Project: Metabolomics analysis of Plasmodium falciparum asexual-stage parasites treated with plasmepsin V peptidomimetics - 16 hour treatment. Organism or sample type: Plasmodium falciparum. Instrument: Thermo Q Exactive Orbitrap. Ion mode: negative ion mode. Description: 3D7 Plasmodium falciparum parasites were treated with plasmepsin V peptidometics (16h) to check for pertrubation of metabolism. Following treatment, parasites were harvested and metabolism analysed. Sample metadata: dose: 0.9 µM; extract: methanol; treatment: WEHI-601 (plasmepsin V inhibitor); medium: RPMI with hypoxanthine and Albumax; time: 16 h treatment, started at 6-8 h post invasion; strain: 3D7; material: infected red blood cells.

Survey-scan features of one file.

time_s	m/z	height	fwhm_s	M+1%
12	100.986	4.9e6	4	-
58	100.986	6.0e6	54	-
96	100.986	6.0e6	30	-
100	100.986	6.3e6	10	-
149	100.986	6.6e6	46	-
163	100.986	6.9e6	21	-
199	100.986	6.9e6	84	-
214	524.378	5.9e5	16	50
214	515.332	4.5e5	7	-
215	740.503	8.0e5	15	-
215	797.532	3.1e5	12	-
215	942.509	2.9e5	13	-
216	771.520	5.6e5	12	-
216	795.521	4.2e5	8	-
216	707.504	3.1e5	10	-
217	417.263	1.4e6	14	-
217	747.520	1.4e6	16	-
217	773.537	1.0e6	16	-
217	700.502	6.1e5	13	-
217	466.308	5.9e5	13	-
217	940.495	4.8e5	12	-
217	719.468	4.8e5	11	58
217	825.550	4.8e5	10	-
217	347.229	3.6e5	7	-
217	939.483	3.1e5	4	-
218	856.514	2.0e6	14	-
218	523.876	8.2e5	14	36
218	346.222	7.3e5	12	44
218	721.481	6.0e5	13	58
218	854.498	5.5e5	14	-
218	87.619	4.4e5	6	-
218	745.505	4.4e5	13	-
218	535.877	3.2e5	9	-
218	909.552	3.2e5	15	-
218	769.505	3.2e5	13	-
218	394.773	3.0e5	11	-
219	836.546	1.0e7	12	47
219	857.521	2.3e6	14	-
219	417.768	1.8e6	12	53
219	695.468	1.7e6	14	49
219	697.483	1.3e6	13	43
219	418.776	1.2e6	11	68
219	916.497	1.2e6	15	52
219	403.753	9.5e5	11	51
219	92.728	8.3e5	12	-
219	379.753	4.4e5	10	57
219	92.952	4.3e5	12	-
219	453.335	3.5e5	16	-
219	390.745	3.4e5	8	-
220	810.531	5.5e7	13	47
220	834.531	1.7e7	13	56
220	404.761	1.0e7	12	46
220	788.547	9.4e6	11	45
220	832.513	6.4e6	15	67
220	838.562	6.3e6	12	47
220	808.516	5.1e6	13	61
220	885.553	4.7e6	11	45
220	786.532	4.0e6	12	50
220	416.761	3.1e6	12	-
220	90.061	2.8e6	13	-
220	671.467	2.5e6	14	51
220	465.305	2.1e6	14	-
220	858.527	2.0e6	13	57
220	723.499	2.0e6	14	54
220	760.517	1.9e6	13	45
220	393.769	1.9e6	13	52
220	699.498	1.5e6	15	-
220	863.568	1.5e6	12	54
220	90.173	1.3e6	13	-
220	806.500	1.1e6	12	80
220	824.548	9.5e5	13	-
220	90.058	8.3e5	12	-
220	92.840	4.6e5	12	-
220	90.170	4.3e5	13	-
220	938.479	3.7e5	15	-
220	90.285	3.4e5	11	-
220	911.566	3.2e5	10	-
220	92.504	3.0e5	16	-
221	673.483	3.6e6	13	39
221	782.501	1.8e6	13	41
221	784.515	1.1e6	12	56
221	775.550	8.6e5	22	-
221	392.761	8.6e5	11	55
221	883.538	8.1e5	11	56
221	830.498	7.8e5	16	62
221	360.238	6.6e5	11	18
221	749.522	4.2e5	12	-
221	907.536	3.6e5	13	64
221	796.522	3.2e5	12	-
222	861.552	1.4e6	13	53
222	717.483	4.6e5	9	-
222	715.475	3.5e5	15	-
223	339.200	1.6e6	13	29
223	701.513	8.6e5	17	44
223	855.502	4.4e5	16	-
223	791.550	3.4e5	18	-
223	758.501	3.3e5	11	-
223	985.751	3.1e5	14	-
224	265.148	6.6e6	11	15
224	311.169	2.6e6	13	22
224	325.185	2.4e6	14	25
224	297.153	8.5e5	11	26
224	647.468	4.4e5	12	-
225	762.515	1.2e6	29	60
225	774.544	9.4e5	31	-
226	283.264	2.5e7	17	20
226	329.249	3.8e5	16	23
226	772.529	3.5e5	18	-
226	280.237	3.3e5	17	-
227	281.249	6.6e6	17	20
227	311.296	6.8e5	18	-
227	270.252	3.0e5	15	-
228	776.560	8.0e5	37	-
229	751.551	1.2e6	33	40
229	740.327	3.3e5	16	-
230	255.233	2.0e7	16	19
230	279.233	1.5e6	18	-
230	269.249	1.4e6	18	-
230	767.544	7.2e5	28	-
230	778.579	6.6e5	36	48
230	746.513	5.6e5	24	-
230	303.234	4.8e5	25	-
230	741.528	4.6e5	27	-
230	564.537	3.8e5	22	54
230	277.217	3.4e5	12	-
230	768.359	3.3e5	13	-
230	724.518	2.9e5	6	-
231	646.615	6.4e6	25	45
231	644.600	2.5e6	17	47
231	536.505	1.3e6	18	37
231	748.531	1.3e6	33	48
231	618.585	6.3e5	16	43
231	649.631	3.9e5	21	-
232	738.509	2.3e6	30	-
232	742.541	9.0e5	34	49
232	241.218	6.8e5	11	20
232	253.218	5.0e5	16	16
232	248.080	2.9e5	13	27
233	764.522	1.6e6	23	48
233	227.202	1.3e6	14	17
234	766.540	1.6e6	28	-
234	722.516	1.2e6	29	-
234	843.562	7.8e5	33	-
234	736.488	4.7e5	25	51
234	870.589	4.6e5	29	60
234	257.239	4.1e5	16	-
234	868.573	3.9e5	24	-
234	277.181	3.1e5	10	-
235	844.573	1.2e6	30	46
235	648.626	1.1e6	33	-
235	848.603	6.4e5	25	-
235	744.555	5.6e5	30	50
235	293.176	2.1e6	16	19
235	846.588	1.1e6	31	-
235	792.545	5.1e5	32	49
235	777.569	3.5e5	32	-
236	750.547	2.5e6	34	-
236	199.170	1.1e6	15	14
236	714.514	1.0e6	30	49
236	866.559	3.7e5	26	-
236	700.535	3.4e5	17	-
237	820.572	4.0e6	34	46
237	716.526	2.6e6	32	39
237	819.561	1.7e6	33	-
237	842.559	1.5e6	31	-
237	794.559	8.1e5	28	-
237	723.517	5.7e5	17	47
237	849.607	3.3e5	24	35
237	768.551	2.9e5	31	-
238	847.594	4.7e5	19	-
238	620.600	4.2e5	15	41
239	299.202	4.0e5	13	-
239	926.538	3.3e5	35	-
240	301.218	9.4e5	17	24
240	795.563	3.4e5	30	38
241	818.558	3.5e6	32	-
242	904.555	5.3e5	35	-
242	902.541	5.0e5	34	-
243	171.139	8.6e5	21	12
246	183.139	4.4e5	15	-
247	873.674	9.7e5	52	58
247	205.160	5.0e5	29	22
248	157.124	6.8e6	11	10
249	763.566	2.0e6	30	31
250	761.548	4.3e5	23	-
253	735.532	3.8e5	29	47
257	143.108	3.3e6	19	10
259	343.130	3.8e5	18	-
259	488.359	3.3e5	15	24
260	208.062	2.7e6	10	10
260	584.357	2.6e6	19	31
260	486.344	4.3e5	14	27
261	224.093	1.3e6	10	14
261	582.342	9.0e5	18	31
261	478.294	7.1e5	16	27
261	500.278	5.7e5	16	-
261	164.072	3.3e5	10	-
262	580.326	3.8e5	16	-
264	284.114	5.2e5	10	-
264	460.328	3.6e5	18	34
